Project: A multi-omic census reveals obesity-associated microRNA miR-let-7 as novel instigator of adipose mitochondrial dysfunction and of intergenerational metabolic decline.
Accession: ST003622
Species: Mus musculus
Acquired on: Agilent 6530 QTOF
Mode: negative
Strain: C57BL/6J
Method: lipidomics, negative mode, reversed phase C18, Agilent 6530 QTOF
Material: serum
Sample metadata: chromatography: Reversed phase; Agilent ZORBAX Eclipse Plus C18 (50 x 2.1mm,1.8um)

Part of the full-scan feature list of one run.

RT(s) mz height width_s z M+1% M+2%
263 280.983 1.1e3 36 - - -
263 277.190 1.4e3 4 - - -
263 441.255 1.3e3 19 - - -
263 767.533 1.2e3 11 - - -
264 627.019 2.9e3 79 - - -
264 700.536 2.3e3 5 1 49 21
264 983.008 1.2e3 30 - - -
264 219.009 1.4e3 17 - - -
264 300.013 1.3e3 37 - - -
264 767.536 1.3e3 6 - - -
264 403.008 1.1e3 20 - - -
265 721.502 2.4e3 6 1 46 27
265 771.525 2.1e3 6 1 53 -
265 269.088 1.2e3 4 - - -
265 953.537 1.2e3 6 1 84 -
265 305.216 1.8e3 2 - - -
266 475.302 1.1e3 7 - - -
266 822.593 1.9e3 6 - - -
266 816.555 1.5e3 7 - - -
266 874.575 1.5e3 6 1 62 -
266 160.978 1.2e3 21 - - -
266 321.008 1.2e3 6 - - -
267 791.021 1.2e3 24 - - -
267 393.301 2.8e3 6 1 32 -
267 795.555 2.3e3 6 1 44 25
267 382.014 1.3e3 14 - - -
267 378.099 1.2e3 11 - - -
268 823.593 1.4e3 8 - - -
268 425.363 1.3e3 16 - - -
268 352.215 1.1e3 13 - - -
268 138.023 1.5e3 13 - - -
268 146.972 1.2e3 5 - - -
268 269.095 1.2e3 7 - - -
268 397.335 1.1e3 4 - - -
269 146.977 1.1e3 12 - - -
270 482.152 1.2e3 15 - - -
270 870.550 1.5e3 8 - - -
270 456.996 1.5e3 3 - - -
271 1426.837 2.1e3 6 1 79 37
271 155.004 1.9e3 22 - - -
271 337.235 1.8e3 10 - - -
271 359.005 1.2e3 5 - - -
271 455.016 1.1e3 29 - - -
271 897.552 2.3e3 6 1 50 -
271 913.584 1.7e3 5 - - -
272 983.018 1.3e3 4 - - -
272 253.034 1.6e3 10 - - -
273 419.314 2.7e3 6 1 28 -
273 373.013 2.0e3 27 - - -
273 197.052 2.0e3 27 - - -
273 203.034 1.2e3 32 - - -
273 812.545 2.9e3 8 - - -
273 291.011 2.5e3 63 - - -
273 269.091 1.6e3 7 - - -
273 423.144 1.5e3 12 - - -
274 1001.574 1.5e3 6 1 59 41
274 1083.573 1.5e3 6 1 71 -
274 417.038 1.1e3 24 - - -
274 687.542 2.5e3 6 1 50 -
274 1007.591 2.2e3 6 1 69 33
274 829.525 1.8e3 5 - - -
274 195.088 1.5e3 4 - - -
274 172.033 1.1e3 13 - - -
275 919.568 2.1e3 6 1 67 42
275 283.035 1.9e3 15 - - -
275 155.008 1.8e3 3 - - -
275 813.547 1.8e3 5 - - -
275 311.171 1.4e3 25 - - -
275 292.029 1.3e3 3 - - -
275 1089.593 1.3e3 7 1 65 -
275 181.074 2.4e3 13 - - -
275 737.536 2.0e3 6 1 69 61
275 171.102 1.4e3 6 - - -
275 234.980 1.2e3 18 - - -
275 172.036 1.1e3 10 - - -
276 873.530 2.7e3 3 - - -
276 269.251 1.6e3 16 - - -
276 860.598 1.6e3 4 - - -
276 269.095 1.4e3 4 - - -
276 867.496 1.4e3 5 - - -
276 1330.064 1.3e3 4 1 79 49
276 1025.554 1.3e3 6 - - -
276 955.521 1.2e3 6 - - -
277 217.127 1.9e3 9 - - -
277 466.315 1.4e3 5 - - -
277 744.559 1.3e3 7 1 59 -
277 555.442 1.3e3 22 1 51 -
277 507.367 1.3e3 5 - - -
277 684.539 1.2e3 5 - - -
277 1256.006 1.5e3 3 1 87 -
278 411.352 1.4e3 18 - - -
278 481.392 1.8e3 5 1 31 -
279 1021.528 1.4e3 5 1 61 -
279 1258.016 1.4e3 5 1 79 -
279 1066.525 1.9e3 8 1 48 -
279 991.554 1.4e3 6 1 63 -
279 777.573 1.1e3 4 - - -
280 806.597 1.6e3 6 - - -
280 997.561 1.5e3 7 1 62 -
280 776.582 1.5e3 8 - - -
280 779.561 1.2e3 6 1 53 -
280 1229.528 1.1e3 8 1 75 -
280 753.539 1.1e3 6 - - -
280 983.528 1.6e3 8 - - -
281 1147.524 2.8e3 7 1 64 35
281 1043.538 2.7e3 6 1 66 29
281 454.121 2.4e3 13 - - -
281 665.487 1.1e3 5 - - -
281 1213.559 1.6e3 9 1 68 33
281 777.558 1.4e3 5 1 53 -
282 764.546 2.7e3 5 - - -
282 804.583 2.6e3 6 1 54 -
282 769.548 1.1e3 8 - - -
282 793.524 2.0e3 11 1 58 -
282 874.555 1.9e3 9 1 76 42
282 951.581 1.2e3 7 1 71 -
283 873.550 2.1e3 10 - - -
283 197.054 1.7e3 5 - - -
283 774.554 1.5e3 8 - - -
283 285.184 1.4e3 53 - - -
283 292.032 1.1e3 3 - - -
283 972.551 1.1e3 7 1 72 -
283 796.557 1.8e3 8 1 64 -
283 659.513 1.6e3 9 1 52 -
283 983.012 1.4e3 18 - - -
283 219.008 1.2e3 12 - - -
283 951.570 1.1e3 6 1 74 70
284 945.558 1.3e3 8 - - -
284 856.568 1.2e3 4 1 61 -
284 978.570 2.1e3 15 1 70 -
284 367.359 1.4e3 2 - - -
284 560.478 1.2e3 10 - - -
284 235.136 1.2e3 4 - - -
285 499.174 2.8e3 22 - - -
285 1060.575 1.1e3 7 - - -
285 269.091 2.0e3 5 - - -
286 337.306 1.4e3 7 - - -
286 219.011 1.3e3 5 - - -
286 409.313 1.1e3 8 - - -
286 490.283 1.5e3 26 - - -
286 254.223 1.4e3 14 - - -
286 202.073 1.4e3 11 - - -
286 269.131 1.3e3 9 - - -
286 473.282 1.2e3 14 - - -
286 508.367 1.1e3 4 - - -
286 297.153 1.1e3 17 - - -
287 155.005 2.9e3 15 - - -
287 655.530 2.8e3 7 1 48 -
287 430.159 2.2e3 24 - - -
287 139.008 1.9e3 8 - - -
287 128.038 1.6e3 8 - - -
287 417.040 1.6e3 18 - - -
287 160.979 1.5e3 8 - - -
287 539.371 1.4e3 9 - - -
287 455.013 1.4e3 4 - - -
287 203.031 1.3e3 14 - - -
287 945.569 1.1e3 3 - - -
287 373.206 2.5e3 6 - - -
287 373.015 2.5e3 20 - - -
287 374.996 2.4e3 39 - - -
287 539.001 2.3e3 9 - - -
287 482.154 2.3e3 11 - - -
287 160.064 2.2e3 8 - - -
287 347.152 2.1e3 7 - - -
287 269.249 2.1e3 39 - - -
287 378.100 1.7e3 7 - - -
287 466.313 1.7e3 22 - - -
287 297.088 1.7e3 11 - - -
287 365.035 1.6e3 11 - - -
287 529.295 1.4e3 6 - - -
287 417.330 1.4e3 28 - - -
287 1478.872 1.3e3 6 1 81 -
287 382.137 1.3e3 9 - - -
287 253.144 1.2e3 25 - - -
287 186.042 1.1e3 9 - - -
288 627.019 2.8e3 10 - - -
288 551.034 2.7e3 19 - - -
288 151.002 2.6e3 22 - - -
288 449.155 2.4e3 7 - - -
288 325.186 2.2e3 9 1 27 -
288 161.048 1.7e3 9 - - -
288 135.034 1.7e3 8 - - -
288 787.596 1.7e3 6 - - -
288 118.972 1.7e3 8 - - -
288 339.202 1.6e3 7 - - -
288 365.265 1.5e3 20 - - -
288 359.002 1.4e3 9 - - -
288 176.060 1.4e3 7 - - -
288 502.381 1.3e3 5 - - -
288 485.281 1.3e3 8 - - -
288 115.036 1.2e3 6 - - -
288 280.109 1.2e3 5 - - -
288 703.004 1.2e3 11 - - -
288 221.008 1.2e3 13 - - -
288 481.171 1.2e3 6 - - -
288 425.260 1.1e3 4 - - -
288 276.995 2.8e3 21 - - -
288 283.037 2.8e3 13 - - -
288 501.378 2.2e3 5 - - -
288 456.998 2.2e3 13 - - -
